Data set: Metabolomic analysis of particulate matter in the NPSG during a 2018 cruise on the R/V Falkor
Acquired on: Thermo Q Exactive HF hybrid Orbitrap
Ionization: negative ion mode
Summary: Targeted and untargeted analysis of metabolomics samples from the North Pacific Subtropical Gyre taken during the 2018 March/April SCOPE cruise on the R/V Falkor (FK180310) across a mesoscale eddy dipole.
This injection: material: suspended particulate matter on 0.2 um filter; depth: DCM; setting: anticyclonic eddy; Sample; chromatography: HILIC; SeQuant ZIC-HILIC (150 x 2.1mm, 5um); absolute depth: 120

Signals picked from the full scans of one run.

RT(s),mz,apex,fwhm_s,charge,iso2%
154,96.056,1.6e5,14,-,-
154,137.035,1.5e5,6,-,-
154,116.024,1.3e5,7,-,-
154,329.161,1.1e5,7,-,-
155,130.040,4.1e5,6,-,-
155,61.036,2.5e5,108,-,-
155,66.009,2.2e5,6,-,-
155,227.359,2.0e5,45,-,-
155,363.167,1.3e5,26,-,-
155,144.056,1.1e5,6,-,-
156,290.133,1.2e5,8,-,-
156,246.930,1.2e5,33,-,-
156,123.044,8.2e4,6,-,-
157,60.870,6.9e5,17,-,-
157,81.045,4.0e5,13,-,-
157,125.035,2.7e5,10,-,-
157,111.019,1.8e5,13,-,-
157,227.202,1.1e5,5,-,-
158,114.935,4.8e5,9,-,-
158,61.017,3.8e5,6,-,-
158,405.213,1.3e5,56,-,-
159,80.964,3.7e5,25,-,-
159,61.009,1.5e5,13,-,-
159,331.140,1.2e5,16,-,-
159,213.073,1.2e5,11,-,-
159,299.114,1.1e5,9,-,-
159,96.984,1.0e5,6,-,-
160,61.027,2.4e5,9,-,-
160,130.063,1.7e5,10,-,-
160,78.918,1.0e5,7,-,-
162,103.039,1.3e5,23,-,-
162,203.056,1.2e5,14,-,-
163,227.363,1.6e5,9,-,-
163,283.119,1.3e5,8,-,-
163,231.124,1.2e5,16,-,-
163,125.899,6.8e4,7,-,-
164,117.055,1.4e5,6,-,-
164,96.959,3.6e5,20,-,-
164,128.034,1.6e5,60,-,-
164,100.039,9.9e4,15,-,-
164,239.140,8.6e4,16,-,-
165,61.027,2.9e5,16,-,-
165,60.974,1.9e5,41,-,-
165,199.134,1.3e5,18,-,-
165,88.039,9.9e4,12,-,-
165,247.082,9.8e4,10,-,-
166,243.087,1.4e5,25,-,-
166,389.182,1.3e5,22,-,-
166,89.023,9.2e4,7,-,-
166,109.941,8.6e4,6,-,-
167,351.166,1.3e5,7,-,-
167,311.169,1.3e5,66,-,-
168,61.010,1.4e5,12,-,-
169,186.113,3.2e5,33,-,-
169,229.144,1.6e5,56,-,-
169,83.049,1.3e5,16,-,-
170,111.055,2.9e5,8,-,-
170,107.024,2.4e5,8,-,-
170,331.177,2.0e5,136,-,-
170,162.066,1.9e5,12,-,-
170,61.009,1.8e5,21,-,-
170,144.056,1.6e5,13,-,-
170,111.044,1.4e5,22,-,-
171,169.086,1.3e5,5,-,-
171,213.073,1.1e5,7,-,-
171,113.034,7.0e4,5,-,-
172,65.013,6.5e5,10,-,-
172,82.040,5.5e5,7,-,-
172,82.029,4.5e5,15,-,-
172,136.051,3.6e5,8,-,-
172,107.043,3.3e5,7,-,-
172,124.051,2.7e5,12,-,-
172,131.035,2.7e5,9,-,-
172,138.066,2.7e5,10,-,-
172,133.051,2.2e5,8,-,-
172,99.019,1.8e5,17,-,-
172,345.156,1.6e5,35,-,-
172,217.072,1.5e5,18,-,-
172,329.161,1.4e5,14,-,-
172,111.019,1.4e5,5,-,-
172,121.040,1.1e5,6,-,-
174,92.024,5.0e5,8,-,-
174,95.024,2.6e5,11,-,-
174,124.998,1.3e5,24,-,-
175,191.092,1.7e5,80,-,-
175,299.150,1.3e5,17,-,-
175,285.135,1.3e5,77,-,-
175,227.359,2.1e5,25,-,-
175,331.140,1.4e5,4,-,-
176,84.008,1.8e5,11,-,-
177,246.930,1.3e5,31,-,-
177,293.125,8.4e4,8,-,-
179,101.034,1.5e5,30,-,-
180,339.904,6.5e5,25,-,-
180,157.086,1.5e5,37,-,-
180,122.035,1.4e5,6,-,-
180,162.066,1.2e5,8,-,-
180,127.075,9.1e4,22,-,-
180,88.039,8.1e4,6,-,-
181,116.933,4.2e5,27,-,-
